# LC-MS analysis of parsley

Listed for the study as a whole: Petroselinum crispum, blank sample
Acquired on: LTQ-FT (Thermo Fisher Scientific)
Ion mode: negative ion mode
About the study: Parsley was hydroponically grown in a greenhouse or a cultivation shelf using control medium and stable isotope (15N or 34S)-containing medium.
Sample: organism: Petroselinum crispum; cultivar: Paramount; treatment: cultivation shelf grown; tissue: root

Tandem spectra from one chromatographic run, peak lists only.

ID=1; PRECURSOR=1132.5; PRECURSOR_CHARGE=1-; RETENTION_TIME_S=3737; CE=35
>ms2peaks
481.4 55; 598.2 205; 874.3 69; 900.4 46; 1111.5 140; 1112.1 999; 1112.9 40; 1114.4 94
END

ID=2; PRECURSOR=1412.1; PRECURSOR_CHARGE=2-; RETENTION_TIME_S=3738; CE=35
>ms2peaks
1139.6 999
END

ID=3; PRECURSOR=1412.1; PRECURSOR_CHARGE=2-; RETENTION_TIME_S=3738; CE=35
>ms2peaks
683.3 999; 1395.6 996
END

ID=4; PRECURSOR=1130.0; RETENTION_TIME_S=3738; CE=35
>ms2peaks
853.0 770; 871.9 961; 905.7 999
END

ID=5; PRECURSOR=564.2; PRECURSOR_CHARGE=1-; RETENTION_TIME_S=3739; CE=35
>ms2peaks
254.2 100; 272.1 94; 288.0 59; 306.1 999; 546.4 37
END

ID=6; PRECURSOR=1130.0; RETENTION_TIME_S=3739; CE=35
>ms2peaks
595.4 291; 1111.3 999
END

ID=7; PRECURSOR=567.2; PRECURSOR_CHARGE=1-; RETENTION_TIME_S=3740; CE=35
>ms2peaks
179.0 45; 210.1 32; 211.1 31; 254.2 86; 255.1 58; 256.1 39; 272.1 93; 273.3 43; 274.1 41; 290.1 66
291.2 45; 306.2 195; 307.1 215; 308.2 999; 309.2 545; 548.4 34; 549.4 96
END

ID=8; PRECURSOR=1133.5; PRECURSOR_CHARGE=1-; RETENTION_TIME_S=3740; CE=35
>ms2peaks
860.5 204; 875.2 891; 912.0 492; 965.0 999; 1004.1 317; 1027.4 420; 1071.3 240; 1096.3 851; 1114.3 656
END

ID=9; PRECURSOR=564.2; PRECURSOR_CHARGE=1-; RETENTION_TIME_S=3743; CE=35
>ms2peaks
254.1 121; 272.1 97; 288.2 48; 306.1 999; 546.3 51
END

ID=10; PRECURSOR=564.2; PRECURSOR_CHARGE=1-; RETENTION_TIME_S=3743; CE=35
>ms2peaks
178.9 32; 254.1 136; 272.1 143; 273.2 31; 288.2 45; 306.1 999; 307.2 261; 546.2 103; 547.2 46
END

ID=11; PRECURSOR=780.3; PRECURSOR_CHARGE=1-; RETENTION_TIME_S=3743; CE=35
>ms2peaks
254.0 130; 288.1 54; 323.1 72; 341.2 46; 375.2 129; 383.2 48; 408.3 81; 417.2 161; 434.3 53; 442.3 127
452.3 153; 460.3 80; 468.3 60; 470.3 131; 486.3 585; 504.2 981; 530.2 75; 538.2 83; 564.3 70; 582.1 47
614.2 48; 633.4 46; 651.5 171; 684.3 62; 728.3 257; 736.4 99; 746.5 179; 762.4 999
END

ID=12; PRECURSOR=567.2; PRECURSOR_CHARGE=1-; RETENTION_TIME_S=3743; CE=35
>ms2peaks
179.0 56; 254.2 124; 255.1 77; 256.2 34; 272.1 107; 273.2 70; 288.2 33; 290.1 51; 291.1 37; 306.2 150
307.2 275; 308.1 999; 309.2 548; 548.2 52; 549.3 89
END

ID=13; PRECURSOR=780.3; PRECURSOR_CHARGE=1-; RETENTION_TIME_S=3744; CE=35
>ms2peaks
254.1 197; 323.2 121; 375.2 107; 390.2 107; 417.1 174; 442.2 229; 452.1 185; 453.3 91; 460.2 96; 468.2 87
470.1 134; 471.3 70; 486.2 513; 487.3 249; 504.2 912; 505.3 490; 538.3 88; 617.3 79; 651.3 196; 652.2 124
684.5 86; 728.4 146; 729.4 156; 745.1 80; 746.3 185; 747.4 169; 762.3 767; 763.4 999
END

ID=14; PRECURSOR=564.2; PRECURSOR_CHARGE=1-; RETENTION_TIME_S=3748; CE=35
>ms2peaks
179.1 30; 254.1 107; 272.1 118; 288.1 62; 306.1 999; 546.3 46
END

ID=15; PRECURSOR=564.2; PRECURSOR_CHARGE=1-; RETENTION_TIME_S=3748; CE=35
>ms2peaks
179.0 33; 254.1 137; 255.1 57; 272.1 135; 273.1 31; 288.1 64; 289.1 36; 306.1 999; 307.2 365; 546.2 34
547.2 43
END

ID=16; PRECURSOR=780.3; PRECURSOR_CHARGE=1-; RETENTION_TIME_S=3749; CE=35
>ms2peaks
254.1 189; 323.2 73; 341.1 49; 375.2 118; 383.1 50; 408.3 61; 416.7 47; 417.3 89; 434.2 35; 442.2 144
452.3 141; 460.3 76; 468.2 74; 470.2 123; 486.2 541; 504.2 831; 530.2 55; 538.2 117; 582.2 42; 614.3 35
617.4 54; 651.4 194; 684.3 90; 718.4 46; 728.4 177; 736.4 111; 746.4 207; 762.3 999
END

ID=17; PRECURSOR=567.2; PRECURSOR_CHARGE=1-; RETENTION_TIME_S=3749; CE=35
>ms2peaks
178.9 44; 210.0 33; 254.1 129; 255.0 120; 272.2 110; 273.2 68; 288.2 42; 291.2 64; 306.1 218; 307.1 423
308.1 999; 309.2 608; 386.3 46; 471.4 32; 513.3 42; 549.4 148; 557.8 38
END

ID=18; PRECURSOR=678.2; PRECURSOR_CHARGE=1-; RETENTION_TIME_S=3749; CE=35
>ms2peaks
254.2 79; 255.1 32; 272.2 81; 288.1 112; 291.3 32; 306.1 914; 371.1 213; 405.1 89; 549.2 201; 585.2 107
588.4 60; 598.2 60; 660.2 999
END

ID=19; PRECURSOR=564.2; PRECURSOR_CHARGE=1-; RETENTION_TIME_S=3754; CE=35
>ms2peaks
254.1 153; 255.1 38; 269.1 31; 270.1 40; 272.1 148; 288.2 57; 306.1 999; 307.1 222; 546.2 118; 547.3 76
END

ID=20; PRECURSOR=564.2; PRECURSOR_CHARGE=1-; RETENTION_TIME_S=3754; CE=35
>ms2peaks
179.1 37; 210.2 53; 235.1 38; 235.9 50; 254.1 314; 255.2 56; 272.2 238; 273.2 116; 274.2 62; 290.2 39
293.2 45; 306.1 767; 307.2 581; 308.1 999; 437.3 48; 444.4 30; 469.2 41; 470.0 30; 488.4 43; 547.3 85
548.3 160
END

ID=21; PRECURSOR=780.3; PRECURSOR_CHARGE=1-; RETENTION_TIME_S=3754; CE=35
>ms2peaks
254.1 245; 272.1 65; 323.1 95; 341.2 81; 375.2 105; 390.3 55; 408.3 88; 417.2 169; 424.3 61; 434.3 77
442.2 179; 452.3 178; 468.2 64; 470.3 84; 486.2 594; 504.2 999; 530.3 67; 538.3 73; 548.3 57; 617.3 153
651.3 211; 684.4 130; 702.5 183; 718.3 130; 728.4 235; 736.3 669; 746.3 299; 762.3 826
END

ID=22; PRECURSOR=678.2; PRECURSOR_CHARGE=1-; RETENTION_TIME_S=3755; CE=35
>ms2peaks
254.1 112; 272.2 65; 288.1 106; 291.4 38; 306.2 999; 371.1 305; 405.1 129; 549.3 154; 585.3 99; 588.2 42
598.3 57; 616.4 41; 660.2 911; 661.2 69
END

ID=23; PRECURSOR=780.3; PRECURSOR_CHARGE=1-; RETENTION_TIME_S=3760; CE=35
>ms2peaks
254.2 156; 288.1 73; 323.2 101; 375.1 119; 383.3 77; 417.2 172; 418.3 85; 442.2 135; 452.3 107; 470.4 111
486.2 589; 487.2 272; 504.2 999; 505.3 330; 556.3 85; 617.4 108; 651.4 80; 652.4 86; 684.3 88; 702.4 128
703.4 118; 729.4 125; 736.4 739; 737.4 590; 746.4 197; 747.4 186; 762.3 685; 763.3 492
END

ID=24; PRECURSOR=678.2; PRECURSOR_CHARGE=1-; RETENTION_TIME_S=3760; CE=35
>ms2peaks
254.1 129; 272.2 152; 288.2 76; 303.2 63; 306.1 999; 371.2 325; 405.3 130; 549.3 182; 581.3 49; 585.3 59
588.3 31; 598.2 84; 616.3 43; 660.2 830; 661.1 59
END

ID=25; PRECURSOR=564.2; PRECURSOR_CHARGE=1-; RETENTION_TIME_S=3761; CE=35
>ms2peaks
179.1 75; 210.2 46; 254.0 223; 255.1 84; 272.2 181; 273.9 73; 288.2 43; 290.3 46; 306.0 551; 307.1 474
308.2 999; 362.3 43; 437.3 39; 470.5 48; 488.3 40; 504.3 51; 522.5 52; 547.5 55; 548.3 123
END

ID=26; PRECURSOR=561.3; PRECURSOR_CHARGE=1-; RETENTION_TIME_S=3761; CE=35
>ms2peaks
197.0 124; 230.1 34; 305.3 49; 373.3 38; 385.3 34; 387.3 55; 448.7 52; 481.2 45; 498.1 103; 500.3 115
515.4 999; 517.0 192; 529.5 74; 531.9 58; 543.2 269; 544.3 85
END

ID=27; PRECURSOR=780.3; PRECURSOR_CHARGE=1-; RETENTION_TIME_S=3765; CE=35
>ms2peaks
254.2 273; 323.2 143; 375.2 108; 417.2 210; 442.2 150; 443.4 131; 452.2 105; 470.3 130; 486.2 712; 487.3 384
504.2 999; 505.3 509; 549.2 103; 618.5 136; 651.3 134; 652.3 134; 685.5 162; 702.5 136; 703.5 200; 719.4 146
728.3 165; 729.3 160; 736.4 824; 737.4 826; 746.4 187; 747.4 310; 762.3 600; 763.4 780
END

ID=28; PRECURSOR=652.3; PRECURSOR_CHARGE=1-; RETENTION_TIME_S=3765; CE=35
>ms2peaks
216.0 79; 324.3 30; 342.3 106; 360.2 63; 376.3 32; 394.3 999; 634.3 52
END

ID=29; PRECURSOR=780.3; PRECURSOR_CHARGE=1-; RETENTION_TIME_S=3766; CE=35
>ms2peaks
254.1 121; 288.2 121; 417.2 126; 419.3 127; 470.4 222; 486.2 482; 487.1 477; 488.2 371; 504.3 552; 505.3 600
506.4 487; 532.3 129; 619.5 126; 652.1 157; 686.6 186; 702.7 156; 704.3 214; 719.9 133; 729.4 216; 730.5 212
736.8 267; 737.5 565; 738.4 999; 746.5 122; 747.4 195; 748.4 283; 763.3 672; 764.4 786
END

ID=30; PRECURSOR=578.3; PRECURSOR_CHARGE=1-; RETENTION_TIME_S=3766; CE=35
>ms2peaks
179.0 38; 192.3 54; 202.0 46; 261.1 41; 267.7 53; 272.0 69; 286.1 252; 320.2 999; 326.8 39; 372.5 77
388.3 78; 402.6 35; 406.2 60; 432.4 77; 450.3 54; 455.1 49; 457.3 39; 482.2 174; 498.1 76; 500.6 89
516.2 137; 518.5 85; 522.5 86; 526.4 49; 534.3 308; 544.5 201; 560.3 599; 561.3 77
END

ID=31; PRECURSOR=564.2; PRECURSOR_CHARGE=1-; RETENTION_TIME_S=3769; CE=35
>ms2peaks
254.1 112; 269.1 96; 270.2 54; 272.2 112; 288.2 56; 306.2 999; 546.4 40
END

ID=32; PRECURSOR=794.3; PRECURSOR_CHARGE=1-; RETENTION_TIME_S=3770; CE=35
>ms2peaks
254.1 51; 323.2 123; 341.1 36; 377.3 33; 383.1 36; 417.3 47; 452.1 85; 470.2 73; 472.3 38; 484.2 68
486.1 85; 502.3 78; 504.3 281; 520.3 54; 521.5 39; 578.1 60; 665.3 136; 732.2 60; 749.2 33; 750.4 999
758.4 54; 775.8 99; 776.5 405
END

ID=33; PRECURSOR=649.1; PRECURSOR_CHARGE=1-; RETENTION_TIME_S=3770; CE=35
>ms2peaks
188.2 37; 256.1 35; 304.1 51; 305.2 37; 313.1 37; 340.1 34; 343.4 42; 414.3 71; 435.3 30; 473.2 40
505.5 46; 553.4 31; 575.9 69; 587.4 67; 602.6 48; 603.6 33; 605.3 999; 606.9 35; 618.8 41; 621.4 54
630.4 87; 632.2 67
END

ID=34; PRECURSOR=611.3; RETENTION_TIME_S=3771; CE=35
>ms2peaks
212.0 57; 242.2 101; 263.2 86; 323.1 68; 337.2 103; 381.2 175; 417.3 76; 483.1 49; 507.3 48; 535.4 999
565.0 53; 578.7 144; 579.3 136; 593.1 50
END

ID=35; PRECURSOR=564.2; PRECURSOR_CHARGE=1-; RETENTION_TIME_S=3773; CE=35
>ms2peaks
254.2 145; 269.1 71; 270.1 73; 272.2 99; 288.1 50; 306.1 999; 546.4 57
END

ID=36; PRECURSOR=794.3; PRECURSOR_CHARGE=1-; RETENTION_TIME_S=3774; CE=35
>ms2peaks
254.1 61; 323.3 61; 341.3 41; 417.2 38; 426.3 37; 452.3 81; 470.3 61; 472.4 35; 484.2 81; 486.2 121
502.3 40; 504.3 234; 520.3 52; 665.3 74; 716.4 43; 732.5 51; 750.3 999; 758.3 35; 775.7 136; 776.5 473
END

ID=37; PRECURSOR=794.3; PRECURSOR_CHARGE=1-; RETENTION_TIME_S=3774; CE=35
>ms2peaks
254.2 97; 323.2 101; 324.4 81; 341.3 71; 383.4 77; 406.4 54; 417.2 119; 442.2 53; 452.3 123; 468.3 69
470.5 88; 484.3 78; 486.3 318; 487.3 142; 504.2 780; 505.1 128; 536.4 225; 665.3 82; 666.6 87; 667.4 87
718.2 56; 734.2 80; 751.4 307; 752.5 608; 760.1 91; 762.3 118; 777.3 458; 778.4 999
END

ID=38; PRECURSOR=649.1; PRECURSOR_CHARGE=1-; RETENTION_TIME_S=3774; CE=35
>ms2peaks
344.3 42; 488.9 31; 507.5 40; 552.4 37; 561.0 70; 585.2 62; 589.6 35; 603.3 55; 605.3 999; 607.3 44
613.5 57; 630.3 36; 631.5 63
END

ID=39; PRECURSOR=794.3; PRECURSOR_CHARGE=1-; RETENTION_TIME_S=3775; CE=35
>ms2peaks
254.2 90; 323.2 174; 341.3 82; 408.3 107; 424.9 60; 434.3 71; 440.0 85; 452.3 130; 469.8 85; 471.7 79
484.3 134; 485.5 78; 486.3 90; 487.2 71; 502.2 112; 504.2 349; 505.2 170; 579.1 65; 665.3 268; 666.3 184
707.7 66; 731.0 66; 732.4 68; 733.3 66; 750.3 235; 751.4 999; 776.4 701; 777.3 603
END

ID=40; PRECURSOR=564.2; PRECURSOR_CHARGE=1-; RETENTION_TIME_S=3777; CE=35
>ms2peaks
179.1 32; 254.0 99; 269.2 82; 270.2 95; 272.1 107; 288.1 49; 306.2 999; 432.2 38; 520.4 32; 545.5 38
546.2 44
END

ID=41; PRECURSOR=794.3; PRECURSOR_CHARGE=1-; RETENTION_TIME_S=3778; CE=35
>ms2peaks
323.2 82; 452.2 88; 470.3 69; 484.3 70; 486.3 71; 502.3 46; 504.3 142; 665.3 113; 675.4 31; 732.6 46
750.4 999; 775.7 53; 776.4 371
END

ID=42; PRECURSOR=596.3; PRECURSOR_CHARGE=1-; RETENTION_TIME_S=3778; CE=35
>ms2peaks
179.0 50; 210.1 61; 254.1 301; 272.2 606; 322.2 43; 323.3 70; 435.3 96; 546.2 178; 564.3 999; 577.6 36
578.4 91
END

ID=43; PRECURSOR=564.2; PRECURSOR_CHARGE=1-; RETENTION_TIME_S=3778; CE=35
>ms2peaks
210.2 38; 254.2 146; 255.2 52; 269.2 68; 270.1 104; 271.2 32; 272.2 108; 273.2 84; 288.0 81; 306.1 999
307.2 611; 433.3 31; 469.5 66; 485.1 46; 503.2 189; 521.3 97; 533.1 33; 535.1 38; 547.2 131
END

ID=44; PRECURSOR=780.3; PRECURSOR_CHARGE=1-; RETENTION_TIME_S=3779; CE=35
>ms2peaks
254.1 183; 279.2 46; 323.2 95; 344.2 41; 375.3 109; 382.6 44; 383.3 129; 408.3 73; 417.3 155; 434.2 62
442.3 233; 452.3 145; 460.3 103; 468.2 115; 470.3 155; 486.2 714; 504.3 999; 530.2 75; 548.4 99; 617.4 215
651.4 169; 684.5 50; 702.4 168; 728.3 195; 736.4 474; 744.4 57; 746.3 336; 762.3 733
END

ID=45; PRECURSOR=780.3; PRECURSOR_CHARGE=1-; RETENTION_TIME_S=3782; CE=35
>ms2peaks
254.0 246; 288.0 62; 323.2 71; 341.1 89; 375.2 63; 383.2 74; 408.3 119; 417.2 193; 424.3 80; 426.2 71
442.3 211; 452.2 154; 460.3 82; 468.3 185; 470.2 127; 486.2 824; 504.2 999; 530.4 101; 548.4 96; 617.4 167
651.4 111; 684.4 79; 702.4 101; 718.3 86; 728.4 300; 736.4 355; 746.4 279; 762.3 665
END

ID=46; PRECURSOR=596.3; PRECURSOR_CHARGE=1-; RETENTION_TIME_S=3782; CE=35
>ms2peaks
179.0 53; 210.2 56; 254.1 305; 272.1 551; 323.3 40; 435.4 101; 546.2 137; 564.3 999; 578.3 125
END

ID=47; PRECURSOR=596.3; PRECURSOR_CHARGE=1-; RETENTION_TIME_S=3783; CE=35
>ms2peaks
179.0 67; 210.1 92; 254.0 376; 255.2 75; 272.1 824; 273.1 115; 323.3 57; 435.3 121; 436.3 44; 546.2 117
547.2 112; 564.3 999; 565.4 649; 578.3 147; 579.2 76
END

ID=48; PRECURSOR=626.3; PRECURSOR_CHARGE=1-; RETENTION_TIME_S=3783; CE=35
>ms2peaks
254.2 100; 272.2 295; 353.3 999; 563.2 58; 594.3 83; 608.1 165
END

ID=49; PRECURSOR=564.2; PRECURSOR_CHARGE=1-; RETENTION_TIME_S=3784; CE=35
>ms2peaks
179.1 47; 254.0 166; 255.2 123; 269.1 105; 270.1 112; 271.0 88; 272.2 118; 273.1 159; 289.2 40; 306.1 999
307.1 560; 333.1 40; 364.0 37; 410.2 36; 426.8 39; 469.3 159; 485.4 54; 487.4 41; 503.1 71; 519.2 37
521.2 136; 546.4 41; 547.4 103
END

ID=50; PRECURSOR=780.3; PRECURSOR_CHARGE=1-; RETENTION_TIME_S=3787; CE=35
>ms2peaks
254.1 220; 288.1 54; 323.2 85; 341.2 95; 375.3 69; 378.3 62; 383.2 71; 390.3 59; 408.2 81; 417.3 156
442.2 241; 452.3 226; 460.2 58; 468.3 131; 470.2 122; 486.3 699; 504.2 999; 530.3 95; 548.3 123; 617.3 178
651.4 105; 684.4 123; 702.4 100; 718.4 116; 728.3 207; 736.4 429; 746.3 296; 762.4 588
END

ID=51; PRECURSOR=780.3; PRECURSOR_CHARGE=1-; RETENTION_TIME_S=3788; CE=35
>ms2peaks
254.2 162; 323.2 80; 375.2 82; 383.2 92; 408.2 72; 417.2 168; 442.2 201; 452.2 127; 468.2 86; 470.3 129
486.2 650; 487.2 147; 504.2 999; 505.2 251; 530.3 79; 548.3 137; 617.4 186; 651.4 149; 684.4 87; 702.4 104
728.3 146; 729.4 112; 736.4 406; 737.5 164; 746.4 268; 747.4 130; 762.3 548; 763.4 367
END
